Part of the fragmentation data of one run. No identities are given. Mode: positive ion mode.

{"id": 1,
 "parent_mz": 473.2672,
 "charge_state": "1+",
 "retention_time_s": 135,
 "peak_list": [[191.171, 10.2], [197.186, 8.9], [199.124, 17.9], [215.117, 10.8], [243.097, 11.0], [245.308, 20.1], [255.161, 11.4], [345.220, 12.9], [357.241, 52.3], [370.753, 24.8], [371.387, 21.4], [385.330, 19.4], [393.049, 19.3], [412.908, 19.4], [414.496, 63.8], [415.175, 36.3], [425.303, 10.4], [438.408, 9.9], [441.343, 19.3], [455.278, 93.7], [456.426, 100.0], [461.713, 15.9]]}

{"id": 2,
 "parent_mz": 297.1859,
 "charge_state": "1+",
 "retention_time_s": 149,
 "peak_list": [[133.126, 16.0], [135.165, 5.0], [136.049, 6.0], [147.162, 5.9], [148.994, 4.8], [156.168, 4.8], [165.074, 7.0], [177.107, 7.2], [183.150, 10.4], [187.236, 6.9], [195.137, 10.7], [223.988, 4.5], [233.216, 11.3], [237.132, 13.4], [239.170, 18.1], [253.259, 5.1], [260.192, 3.8], [261.199, 9.9], [269.195, 4.9], [269.856, 4.2], [279.202, 100.0], [280.225, 21.3]]}

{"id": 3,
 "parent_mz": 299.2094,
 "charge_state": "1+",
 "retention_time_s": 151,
 "peak_list": [[84.100, 2.9], [99.129, 1.5], [101.014, 1.1], [136.087, 5.1], [137.079, 1.8], [155.091, 14.0], [158.944, 1.6], [167.174, 1.7], [169.141, 1.2], [184.230, 4.2], [198.114, 100.0], [199.027, 3.2], [243.300, 1.9], [253.302, 1.6], [256.271, 4.4], [263.279, 5.0], [264.222, 3.9], [267.234, 14.6], [271.152, 3.6], [280.129, 2.7], [281.270, 9.8], [282.277, 10.1]]}

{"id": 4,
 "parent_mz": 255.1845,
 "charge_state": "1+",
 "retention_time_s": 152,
 "peak_list": [[89.099, 2.8], [97.011, 6.6], [101.097, 9.6], [105.081, 5.6], [111.106, 7.3], [135.178, 3.9], [137.121, 16.0], [140.965, 5.8], [153.186, 2.5], [157.101, 25.1], [172.923, 50.9], [179.095, 12.9], [181.160, 13.3], [182.811, 7.2], [184.901, 2.8], [186.943, 100.0], [191.998, 6.2], [195.202, 9.3], [199.215, 9.8], [219.137, 9.1], [237.186, 92.9]]}

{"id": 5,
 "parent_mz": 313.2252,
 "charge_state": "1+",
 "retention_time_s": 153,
 "peak_list": [[95.120, 2.9], [116.050, 3.8], [123.135, 1.7], [149.059, 1.7], [167.030, 1.6], [169.136, 20.4], [171.141, 22.9], [181.151, 1.2], [199.145, 8.8], [201.166, 100.0], [205.115, 4.8], [238.177, 5.0], [239.241, 4.2], [252.256, 1.1], [253.253, 1.7], [255.221, 10.7], [268.334, 4.9], [277.261, 2.9], [281.298, 2.1], [285.207, 8.4], [295.287, 2.0], [296.356, 2.0]]}

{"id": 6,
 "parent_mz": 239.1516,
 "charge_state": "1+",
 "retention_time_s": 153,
 "peak_list": [[133.087, 100.0], [139.126, 5.6], [169.959, 6.1], [173.997, 5.6], [177.115, 12.8], [209.882, 6.0], [239.151, 15.4]]}

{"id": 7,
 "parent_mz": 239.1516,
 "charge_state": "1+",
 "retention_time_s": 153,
 "peak_list": [[133.029, 100.0], [151.131, 6.2], [167.110, 2.0], [177.151, 24.0], [195.195, 11.7], [221.261, 10.4], [222.204, 3.8]]}

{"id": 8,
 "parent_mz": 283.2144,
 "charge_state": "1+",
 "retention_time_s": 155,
 "peak_list": [[86.085, 3.8], [89.099, 28.8], [133.120, 32.3], [155.169, 1.3], [169.141, 41.0], [171.097, 100.0], [177.189, 30.9], [195.114, 8.6], [212.139, 1.4], [220.181, 1.3], [221.162, 3.1], [225.061, 1.2], [238.245, 6.9], [239.219, 2.6], [240.286, 5.0], [247.273, 4.4], [255.205, 29.2], [265.129, 11.1]]}

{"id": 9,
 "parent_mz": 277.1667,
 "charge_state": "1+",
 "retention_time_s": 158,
 "peak_list": [[110.138, 25.3], [123.010, 19.5], [133.149, 21.8], [147.112, 20.0], [149.087, 6.8], [169.104, 3.9], [178.211, 35.8], [193.141, 10.2], [203.078, 69.8], [205.224, 18.0], [207.159, 14.6], [218.212, 3.9], [219.257, 17.1], [220.182, 13.4], [221.211, 46.5], [231.191, 41.2], [233.141, 4.3], [241.065, 39.2], [245.208, 58.9], [258.145, 6.7], [259.300, 100.0], [260.202, 5.8]]}

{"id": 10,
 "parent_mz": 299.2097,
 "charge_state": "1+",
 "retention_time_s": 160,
 "peak_list": [[99.133, 1.2], [123.027, 1.2], [155.107, 9.5], [167.066, 1.8], [184.078, 8.4], [198.115, 100.0], [199.178, 2.9], [211.225, 1.1], [217.160, 1.3], [225.152, 4.0], [231.163, 2.2], [238.159, 1.4], [239.151, 2.9], [239.960, 1.2], [243.249, 1.9], [253.220, 1.6], [256.085, 12.7], [264.158, 2.0], [267.101, 13.7], [268.283, 8.5], [281.240, 11.7], [282.108, 3.6]]}

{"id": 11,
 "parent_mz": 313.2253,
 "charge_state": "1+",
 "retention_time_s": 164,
 "peak_list": [[116.076, 2.0], [149.147, 1.1], [159.132, 1.2], [169.134, 24.0], [171.168, 25.0], [179.160, 1.0], [199.106, 14.7], [201.190, 100.0], [205.169, 2.5], [238.277, 6.8], [239.290, 4.3], [252.252, 1.2], [255.301, 2.5], [268.278, 4.1], [269.183, 1.4], [281.322, 2.5], [285.219, 8.2], [295.186, 3.5], [296.153, 1.2]]}

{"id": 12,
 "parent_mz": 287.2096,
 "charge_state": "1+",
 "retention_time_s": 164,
 "peak_list": [[89.095, 1.2], [129.144, 3.2], [155.015, 4.5], [160.209, 1.4], [163.061, 1.2], [169.132, 3.2], [171.143, 8.9], [177.172, 15.8], [188.122, 4.5], [191.211, 1.5], [192.118, 1.4], [212.880, 4.3], [225.153, 1.7], [226.250, 2.3], [227.091, 3.2], [231.165, 2.9], [242.242, 14.4], [243.121, 1.5], [255.227, 100.0], [257.214, 4.2], [259.199, 12.6], [269.251, 22.3]]}

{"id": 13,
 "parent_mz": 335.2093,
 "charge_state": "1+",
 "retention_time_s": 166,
 "peak_list": [[127.099, 6.3], [149.067, 35.1], [167.119, 15.4], [179.118, 4.3], [183.174, 13.7], [199.074, 11.6], [207.218, 19.1], [208.181, 10.2], [221.044, 4.0], [222.245, 32.5], [238.279, 2.0], [253.031, 2.7], [260.102, 24.7], [264.163, 9.0], [277.299, 12.8], [289.346, 24.2], [291.335, 7.6], [293.143, 14.9], [303.265, 100.0], [317.281, 43.5]]}

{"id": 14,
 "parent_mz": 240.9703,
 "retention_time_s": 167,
 "peak_list": [[97.089, 3.2], [101.137, 3.4], [107.100, 1.7], [129.033, 5.3], [133.094, 9.0], [134.074, 2.8], [141.154, 3.1], [149.192, 4.2], [151.053, 1.8], [153.171, 4.8], [159.013, 32.7], [163.081, 1.5], [166.206, 2.1], [171.952, 1.7], [172.933, 100.0], [181.169, 6.4], [184.131, 10.7], [198.224, 3.6], [207.171, 1.7], [209.209, 4.7], [222.156, 3.4], [223.208, 47.6]]}

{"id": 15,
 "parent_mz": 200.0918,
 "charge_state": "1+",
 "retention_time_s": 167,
 "peak_list": [[73.003, 11.9], [81.105, 12.6], [108.116, 2.5], [130.076, 13.3], [140.135, 46.3], [140.872, 14.4], [155.183, 12.7], [168.139, 41.2], [182.214, 100.0]]}

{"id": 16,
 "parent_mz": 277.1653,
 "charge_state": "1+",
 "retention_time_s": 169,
 "peak_list": [[100.114, 8.7], [123.106, 50.4], [124.086, 44.0], [126.131, 11.2], [147.190, 12.0], [149.042, 46.6], [153.116, 27.3], [157.128, 31.4], [168.986, 17.4], [189.126, 15.1], [195.100, 10.6], [203.197, 89.4], [215.256, 17.2], [219.176, 30.7], [221.165, 100.0], [229.278, 26.1], [230.787, 6.8], [234.232, 18.2], [241.300, 10.0], [259.141, 93.8]]}

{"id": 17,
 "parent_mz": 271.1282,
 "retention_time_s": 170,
 "peak_list": [[101.012, 4.2], [124.971, 3.4], [155.144, 12.8], [156.147, 36.4], [163.183, 7.7], [169.104, 9.4], [193.229, 6.2], [200.147, 9.9], [201.251, 19.0], [207.264, 6.9], [213.043, 18.2], [239.127, 20.1], [253.224, 100.0], [254.256, 44.8]]}

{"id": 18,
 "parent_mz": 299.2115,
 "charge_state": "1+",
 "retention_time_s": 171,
 "peak_list": [[105.983, 0.7], [114.975, 0.8], [130.087, 0.8], [153.103, 1.8], [154.897, 0.7], [155.119, 18.0], [169.916, 0.7], [184.146, 1.7], [198.161, 27.7], [199.146, 0.9], [210.161, 0.8], [211.217, 0.8], [256.166, 1.8], [267.183, 2.1], [268.265, 2.7], [299.209, 100.0]]}

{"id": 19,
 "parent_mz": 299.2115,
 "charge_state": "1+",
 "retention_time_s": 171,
 "peak_list": [[99.099, 1.2], [113.154, 3.4], [143.154, 2.4], [147.094, 1.8], [184.225, 3.1], [198.211, 100.0], [199.175, 6.6], [201.122, 1.4], [210.196, 1.3], [211.236, 1.1], [224.206, 3.2], [238.156, 1.4], [241.277, 3.0], [255.139, 2.7], [256.304, 10.9], [263.025, 1.8], [267.278, 5.6], [269.762, 4.0], [281.193, 47.7], [284.040, 2.2]]}

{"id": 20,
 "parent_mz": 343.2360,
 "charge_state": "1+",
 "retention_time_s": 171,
 "peak_list": [[106.888, 2.2], [116.000, 4.1], [116.071, 26.0], [122.946, 2.2], [130.088, 6.0], [130.878, 2.5], [163.860, 2.4], [181.197, 2.4], [197.131, 5.2], [199.145, 30.9], [201.071, 2.4], [201.161, 100.0], [207.128, 2.4], [259.053, 2.2], [268.265, 2.5], [282.244, 35.8], [323.976, 4.2], [343.236, 28.1]]}

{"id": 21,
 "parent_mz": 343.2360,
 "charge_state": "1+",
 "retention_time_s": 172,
 "peak_list": [[116.004, 1.5], [199.221, 11.0], [201.171, 100.0], [213.261, 1.4], [240.035, 2.6], [261.153, 1.9], [268.315, 2.8], [282.275, 45.8], [283.276, 2.8], [284.275, 1.5], [311.292, 2.5], [325.147, 1.8]]}

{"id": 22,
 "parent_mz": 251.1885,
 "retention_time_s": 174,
 "peak_list": [[57.938, 2.7], [59.086, 51.3], [111.956, 9.8], [113.090, 2.7], [117.133, 98.0], [121.132, 6.7], [128.900, 54.5], [135.048, 40.2], [139.168, 14.1], [141.180, 10.6], [147.071, 3.5], [161.172, 6.7], [163.121, 15.7], [175.126, 100.0], [177.061, 8.6], [178.092, 7.6], [187.180, 3.5], [193.106, 22.5], [209.245, 5.8], [233.123, 57.2]]}

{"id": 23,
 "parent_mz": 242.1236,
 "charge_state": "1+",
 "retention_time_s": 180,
 "peak_list": [[128.078, 11.9], [166.192, 8.5], [222.793, 13.0], [225.253, 100.0]]}

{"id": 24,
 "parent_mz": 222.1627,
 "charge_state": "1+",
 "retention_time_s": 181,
 "peak_list": [[85.090, 1.3], [110.142, 100.0], [113.138, 13.8], [153.102, 65.4], [165.136, 8.0], [180.153, 7.1], [195.111, 6.2], [205.168, 2.6]]}

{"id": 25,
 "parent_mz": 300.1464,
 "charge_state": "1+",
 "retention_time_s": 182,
 "peak_list": [[92.058, 1.8], [147.146, 2.1], [154.115, 2.9], [194.085, 5.4], [198.228, 11.9], [200.154, 7.8], [203.241, 1.6], [218.058, 5.0], [238.303, 2.3], [254.250, 29.1], [256.154, 7.5], [264.135, 2.5], [269.109, 5.9], [271.336, 4.2], [272.297, 6.8], [282.349, 100.0], [283.262, 17.2]]}

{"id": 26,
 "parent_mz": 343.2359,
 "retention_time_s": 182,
 "peak_list": [[101.861, 1.4], [116.072, 8.7], [141.868, 1.2], [150.825, 2.2], [159.113, 1.8], [199.145, 13.1], [201.161, 42.6], [206.014, 1.5], [282.244, 100.0], [323.964, 1.4], [343.237, 25.5]]}

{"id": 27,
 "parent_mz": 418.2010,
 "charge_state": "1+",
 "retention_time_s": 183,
 "peak_list": [[91.107, 15.2], [144.133, 39.0], [181.056, 6.3], [225.175, 9.1], [229.037, 6.2], [233.836, 12.1], [247.173, 55.4], [247.797, 6.3], [263.108, 7.0], [271.124, 8.1], [280.343, 6.7], [342.284, 7.4], [356.272, 6.8], [357.265, 6.6], [360.247, 27.8], [365.301, 6.7], [386.368, 8.3], [390.217, 100.0], [391.065, 18.1], [399.341, 9.9], [400.417, 20.8], [401.332, 18.0]]}

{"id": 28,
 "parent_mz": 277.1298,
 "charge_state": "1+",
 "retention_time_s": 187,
 "peak_list": [[107.026, 2.6], [123.044, 4.7], [124.089, 8.6], [135.163, 7.3], [137.144, 4.5], [149.072, 8.4], [151.189, 5.3], [158.206, 1.5], [181.199, 8.6], [203.019, 100.0], [205.146, 4.8], [207.254, 7.1], [218.188, 3.5], [219.151, 7.5], [221.132, 13.8], [229.129, 4.2], [232.848, 2.1], [235.162, 7.7], [239.165, 3.9], [241.265, 5.2], [245.211, 10.9], [249.216, 4.6]]}

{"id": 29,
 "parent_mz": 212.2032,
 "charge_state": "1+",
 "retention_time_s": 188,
 "peak_list": [[72.101, 100.0], [86.123, 85.5], [106.047, 11.2], [126.007, 13.3], [154.176, 57.4], [178.092, 23.8], [184.072, 4.8], [194.098, 74.3], [195.125, 24.0]]}

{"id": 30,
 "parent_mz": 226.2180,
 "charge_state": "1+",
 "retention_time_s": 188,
 "peak_list": [[88.119, 1.8], [95.028, 6.9], [111.098, 1.8], [113.048, 3.3], [122.108, 3.9], [136.056, 2.3], [138.178, 3.5], [140.117, 15.6], [150.136, 28.3], [151.062, 13.9], [155.166, 15.4], [166.198, 24.7], [167.192, 41.1], [181.155, 10.6], [193.174, 14.3], [194.154, 7.4], [208.245, 100.0]]}

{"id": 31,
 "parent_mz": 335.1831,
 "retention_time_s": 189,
 "peak_list": [[85.041, 12.0], [123.086, 7.0], [136.170, 3.4], [148.998, 10.9], [171.060, 6.1], [183.224, 1.5], [201.201, 6.1], [203.085, 1.1], [237.088, 7.0], [247.158, 4.7], [260.161, 2.7], [273.329, 3.3], [275.098, 11.6], [279.294, 12.9], [281.239, 1.6], [289.301, 9.1], [293.175, 5.0], [300.324, 3.2], [307.371, 5.2], [317.184, 100.0]]}

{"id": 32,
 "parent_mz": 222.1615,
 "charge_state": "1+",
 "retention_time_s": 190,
 "peak_list": [[125.094, 1.8], [128.924, 1.8], [128.934, 1.8], [144.816, 1.8], [152.072, 2.3], [164.923, 2.3], [193.147, 1.9], [199.108, 2.2], [222.162, 100.0]]}

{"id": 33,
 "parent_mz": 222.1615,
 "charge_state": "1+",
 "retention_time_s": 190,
 "peak_list": [[176.222, 36.8], [178.149, 100.0], [180.174, 44.9], [195.154, 49.0], [205.196, 66.7]]}

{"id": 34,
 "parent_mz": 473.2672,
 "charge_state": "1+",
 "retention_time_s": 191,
 "peak_list": [[102.959, 6.2], [252.263, 7.4], [267.111, 7.2], [281.218, 10.0], [307.122, 6.0], [315.276, 7.2], [330.159, 8.6], [333.204, 4.7], [337.049, 7.2], [344.332, 15.2], [353.208, 3.8], [357.397, 13.1], [367.333, 10.9], [378.134, 14.1], [390.878, 13.0], [405.436, 8.5], [413.175, 25.4], [416.293, 7.0], [417.409, 13.7], [437.252, 22.5], [455.394, 100.0], [456.484, 92.8]]}

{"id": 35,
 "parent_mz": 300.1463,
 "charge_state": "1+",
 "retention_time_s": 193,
 "peak_list": [[56.950, 2.4], [183.057, 1.5], [184.233, 5.3], [198.243, 5.6], [200.093, 7.2], [213.091, 3.9], [216.269, 5.5], [226.174, 11.7], [237.171, 1.5], [243.170, 8.5], [244.092, 1.3], [256.239, 3.3], [258.209, 5.3], [263.290, 2.3], [265.231, 6.0], [268.149, 35.2], [281.243, 14.6], [282.272, 62.5], [283.289, 100.0], [285.200, 4.9]]}

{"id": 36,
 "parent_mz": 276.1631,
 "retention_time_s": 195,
 "peak_list": [[70.031, 3.8], [152.961, 4.1], [171.052, 4.4], [172.109, 6.2], [172.984, 12.6], [202.254, 8.2], [218.227, 100.0], [219.115, 9.5], [234.031, 21.6], [246.016, 7.3], [256.169, 3.1], [258.027, 2.4]]}

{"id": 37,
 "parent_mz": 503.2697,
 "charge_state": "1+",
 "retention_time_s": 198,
 "peak_list": [[169.111, 2.8], [264.225, 24.3], [280.192, 2.8], [345.189, 4.6], [357.341, 3.6], [368.189, 2.5], [373.227, 2.5], [374.218, 10.6], [398.226, 4.5], [416.355, 4.7], [419.171, 2.6], [421.020, 17.6], [421.917, 2.8], [443.372, 2.8], [445.006, 2.5], [448.374, 6.1], [459.049, 4.5], [474.547, 3.0], [475.347, 4.1], [484.482, 3.7], [485.270, 16.4], [486.334, 100.0]]}

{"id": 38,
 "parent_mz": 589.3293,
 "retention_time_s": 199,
 "peak_list": [[183.105, 6.1], [265.318, 5.6], [277.174, 6.9], [304.026, 7.8], [386.393, 9.5], [429.136, 9.0], [449.205, 7.0], [462.961, 7.2], [471.199, 9.0], [486.409, 8.4], [495.677, 5.9], [506.995, 36.3], [513.617, 8.5], [529.123, 24.3], [531.259, 100.0], [544.867, 12.3], [545.834, 23.5], [553.368, 18.9], [554.426, 7.9], [566.358, 9.3], [571.602, 41.5], [577.794, 13.0]]}

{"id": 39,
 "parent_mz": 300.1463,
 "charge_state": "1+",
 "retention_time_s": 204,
 "peak_list": [[83.079, 6.6], [107.928, 3.4], [156.144, 8.1], [169.132, 3.1], [174.157, 13.4], [197.161, 6.1], [205.255, 18.9], [225.214, 12.1], [226.194, 15.3], [227.125, 2.3], [231.995, 5.2], [234.952, 3.2], [239.283, 5.3], [240.204, 27.4], [243.304, 4.1], [254.319, 40.1], [255.322, 10.4], [258.947, 6.0], [265.163, 8.8], [273.266, 15.8], [282.257, 100.0], [283.262, 72.9]]}

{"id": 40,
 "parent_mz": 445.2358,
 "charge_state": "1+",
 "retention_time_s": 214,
 "peak_list": [[156.935, 10.5], [165.165, 7.2], [234.835, 4.5], [237.218, 6.4], [319.347, 5.8], [329.409, 3.9], [341.012, 10.6], [359.929, 16.5], [361.110, 7.9], [362.994, 21.9], [378.364, 4.2], [384.266, 7.8], [385.143, 27.2], [386.342, 7.0], [401.240, 7.2], [403.277, 3.7], [405.762, 7.2], [413.352, 5.7], [427.320, 14.0], [428.405, 50.6], [429.065, 100.0], [436.791, 10.1]]}

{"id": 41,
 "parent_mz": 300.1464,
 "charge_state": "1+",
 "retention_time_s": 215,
 "peak_list": [[143.108, 2.9], [158.200, 13.0], [175.036, 10.6], [186.007, 4.3], [215.096, 5.6], [238.243, 18.6], [239.294, 2.7], [240.984, 1.1], [242.258, 4.0], [254.307, 20.6], [258.261, 12.4], [269.282, 30.3], [282.325, 100.0]]}

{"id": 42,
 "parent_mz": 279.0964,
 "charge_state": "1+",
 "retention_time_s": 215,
 "peak_list": [[84.990, 8.9], [89.103, 40.8], [95.107, 3.6], [115.967, 4.9], [133.136, 27.0], [135.174, 5.4], [149.027, 7.4], [151.069, 3.6], [173.196, 63.5], [177.095, 45.0], [195.156, 100.0], [197.186, 3.9], [203.924, 3.6], [205.149, 16.6], [209.232, 16.5], [215.246, 3.4], [217.212, 18.1], [236.201, 3.3], [243.258, 7.0], [247.194, 2.8], [260.195, 3.9], [261.291, 29.7]]}

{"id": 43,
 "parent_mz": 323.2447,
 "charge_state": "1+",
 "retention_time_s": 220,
 "peak_list": [[69.024, 1.6], [85.024, 15.9], [89.014, 46.0], [111.145, 1.4], [117.103, 2.8], [129.100, 16.1], [132.993, 91.9], [151.178, 5.4], [173.068, 47.4], [177.073, 20.9], [195.164, 1.4], [217.128, 44.4], [221.063, 10.3], [235.261, 3.2], [239.083, 100.0], [263.185, 1.6], [279.222, 9.7], [291.032, 1.0], [305.154, 8.8]]}

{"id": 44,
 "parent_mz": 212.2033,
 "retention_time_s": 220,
 "peak_list": [[122.103, 9.8], [123.147, 2.1], [136.181, 7.3], [149.996, 3.3], [152.187, 56.4], [153.162, 18.2], [166.187, 15.9], [170.185, 9.8], [178.223, 66.3], [195.198, 100.0]]}

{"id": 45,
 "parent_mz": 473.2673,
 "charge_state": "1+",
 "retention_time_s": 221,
 "peak_list": [[161.083, 11.0], [218.105, 10.9], [255.271, 10.6], [258.197, 13.8], [273.104, 11.0], [300.915, 24.8], [328.199, 12.8], [333.298, 8.6], [337.228, 7.4], [383.167, 20.5], [388.278, 14.1], [391.135, 56.1], [396.421, 10.8], [408.924, 19.8], [412.371, 22.4], [413.237, 16.0], [415.207, 31.6], [427.268, 10.4], [428.971, 17.0], [446.284, 21.7], [454.521, 12.8], [456.173, 100.0]]}

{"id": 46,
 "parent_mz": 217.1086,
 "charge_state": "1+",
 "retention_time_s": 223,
 "peak_list": [[111.139, 37.6], [121.145, 3.8], [135.119, 4.3], [143.139, 6.4], [155.140, 97.5], [158.013, 5.2], [173.152, 100.0], [173.960, 1.7], [176.051, 11.7], [189.190, 8.8], [199.180, 99.7]]}

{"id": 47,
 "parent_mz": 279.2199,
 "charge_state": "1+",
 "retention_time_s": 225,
 "peak_list": [[85.117, 6.5], [89.058, 41.2], [107.050, 3.0], [133.056, 30.1], [148.984, 1.8], [151.123, 3.3], [173.140, 40.2], [175.158, 1.0], [177.118, 23.7], [191.084, 2.0], [195.108, 100.0], [205.116, 2.8], [217.111, 7.6], [235.155, 5.5], [261.240, 1.5]]}

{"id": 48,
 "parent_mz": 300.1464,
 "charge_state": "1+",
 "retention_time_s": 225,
 "peak_list": [[102.038, 0.9], [129.840, 0.7], [139.927, 0.9], [165.143, 0.9], [211.266, 0.9], [224.043, 0.9], [252.973, 0.9], [254.215, 1.6], [255.218, 1.4], [268.267, 2.5], [300.146, 100.0]]}

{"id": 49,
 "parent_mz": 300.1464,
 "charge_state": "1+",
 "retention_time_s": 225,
 "peak_list": [[88.093, 1.2], [95.126, 1.4], [111.098, 5.8], [116.019, 4.8], [117.112, 5.8], [179.171, 7.2], [182.183, 4.6], [187.237, 2.2], [193.208, 5.5], [197.093, 8.7], [226.205, 10.9], [229.249, 5.3], [231.030, 5.4], [237.299, 7.6], [241.011, 5.9], [243.255, 7.8], [255.248, 1.8], [265.275, 6.9], [268.247, 40.0], [281.238, 65.3], [282.332, 100.0], [283.322, 55.8]]}

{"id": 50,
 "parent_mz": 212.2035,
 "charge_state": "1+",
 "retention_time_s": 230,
 "peak_list": [[112.140, 4.8], [138.142, 17.5], [150.080, 59.0], [166.050, 62.0], [178.202, 34.4], [179.225, 82.6], [195.176, 100.0]]}

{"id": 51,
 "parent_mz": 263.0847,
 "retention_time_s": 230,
 "peak_list": [[100.000, 0.9], [103.124, 1.0], [104.993, 23.9], [129.053, 1.0], [143.971, 0.8], [157.886, 0.8], [169.848, 0.9], [194.875, 1.3], [204.078, 0.9], [263.083, 100.0]]}

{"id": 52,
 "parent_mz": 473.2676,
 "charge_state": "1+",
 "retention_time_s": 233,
 "peak_list": [[135.151, 24.1], [274.178, 15.4], [281.075, 39.3], [285.100, 15.6], [297.227, 17.4], [302.231, 15.5], [313.124, 35.1], [319.223, 39.0], [342.730, 17.4], [369.228, 17.8], [391.061, 48.1], [392.008, 29.8], [405.170, 41.5], [405.981, 30.5], [413.244, 74.7], [415.301, 28.9], [429.172, 24.6], [437.160, 25.5], [439.455, 16.7], [441.167, 26.3], [455.078, 100.0], [456.310, 58.3]]}

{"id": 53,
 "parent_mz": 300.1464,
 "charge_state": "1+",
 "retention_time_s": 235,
 "peak_list": [[99.855, 1.0], [100.022, 0.9], [116.019, 0.8], [219.148, 1.0], [227.915, 1.0], [242.731, 0.9], [268.266, 1.4], [272.924, 0.9], [300.146, 100.0]]}

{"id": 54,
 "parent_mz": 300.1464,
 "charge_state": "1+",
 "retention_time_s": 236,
 "peak_list": [[82.987, 11.9], [86.006, 3.0], [99.083, 16.3], [129.109, 4.3], [162.109, 9.4], [171.186, 24.0], [182.171, 5.8], [200.011, 10.0], [213.179, 5.6], [215.182, 7.3], [226.246, 26.7], [229.184, 3.3], [243.262, 31.5], [244.180, 6.4], [254.294, 15.0], [256.203, 31.3], [265.291, 16.4], [266.088, 22.7], [268.300, 23.3], [282.339, 100.0], [283.257, 31.0], [283.877, 27.3]]}

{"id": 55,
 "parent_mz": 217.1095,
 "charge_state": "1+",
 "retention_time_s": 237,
 "peak_list": [[59.083, 12.9], [91.021, 3.9], [125.053, 14.8], [129.089, 4.8], [130.093, 22.1], [133.014, 11.0], [147.111, 3.1], [155.118, 62.6], [156.888, 8.0], [158.114, 11.6], [159.002, 8.7], [173.101, 92.4], [199.118, 100.0]]}

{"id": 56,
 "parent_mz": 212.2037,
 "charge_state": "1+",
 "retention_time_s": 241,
 "peak_list": [[86.118, 100.0], [122.033, 23.4], [123.095, 42.0], [138.121, 7.1], [140.163, 31.6], [152.080, 26.1], [153.133, 42.4], [178.227, 27.3], [179.233, 23.5], [194.214, 50.0]]}

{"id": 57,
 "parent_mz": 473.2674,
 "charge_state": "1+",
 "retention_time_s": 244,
 "peak_list": [[191.051, 11.9], [237.115, 16.6], [238.178, 9.1], [255.208, 12.2], [269.130, 9.6], [285.275, 12.2], [290.178, 7.7], [301.267, 7.9], [357.230, 100.0], [358.180, 9.3], [373.158, 17.8], [387.660, 43.2], [413.019, 9.5], [414.310, 12.9], [415.261, 49.4], [418.181, 18.1], [427.129, 8.6], [437.492, 23.8], [441.463, 10.3], [445.244, 21.4], [455.425, 15.4], [456.372, 41.9]]}

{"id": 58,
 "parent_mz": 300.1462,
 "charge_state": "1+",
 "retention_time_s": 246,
 "peak_list": [[100.015, 7.3], [123.157, 13.0], [124.123, 3.3], [158.192, 13.7], [169.176, 9.6], [183.174, 6.1], [240.184, 9.2], [241.194, 1.2], [242.228, 10.9], [256.181, 5.5], [268.268, 100.0], [283.242, 52.8]]}

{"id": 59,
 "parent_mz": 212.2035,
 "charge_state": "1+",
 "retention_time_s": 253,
 "peak_list": [[111.997, 12.3], [114.138, 4.5], [125.065, 22.9], [137.134, 4.1], [140.156, 67.1], [173.080, 8.0], [179.194, 35.2], [180.129, 78.7], [195.213, 100.0]]}

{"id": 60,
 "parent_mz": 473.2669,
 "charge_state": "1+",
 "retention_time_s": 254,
 "peak_list": [[119.135, 50.1], [199.156, 38.7], [235.181, 38.3], [303.079, 47.3], [308.947, 45.1], [340.371, 14.9], [345.103, 57.1], [355.966, 32.3], [357.370, 95.9], [371.195, 32.2], [384.423, 21.5], [387.212, 21.3], [391.217, 86.5], [400.324, 21.1], [413.105, 44.4], [415.431, 100.0], [416.032, 27.4], [427.281, 17.9], [428.888, 35.8], [441.363, 60.7], [455.011, 75.4], [456.225, 70.8]]}

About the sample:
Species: Homo sapiens
Instrument: LTQ Orbitrap Velos
Preparation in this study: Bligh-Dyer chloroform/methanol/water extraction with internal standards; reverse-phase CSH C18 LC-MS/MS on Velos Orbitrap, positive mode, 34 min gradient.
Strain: HEK293T
Material: cells
Treatment: viral protein orf10 plasmid
Time: 48 h
Title: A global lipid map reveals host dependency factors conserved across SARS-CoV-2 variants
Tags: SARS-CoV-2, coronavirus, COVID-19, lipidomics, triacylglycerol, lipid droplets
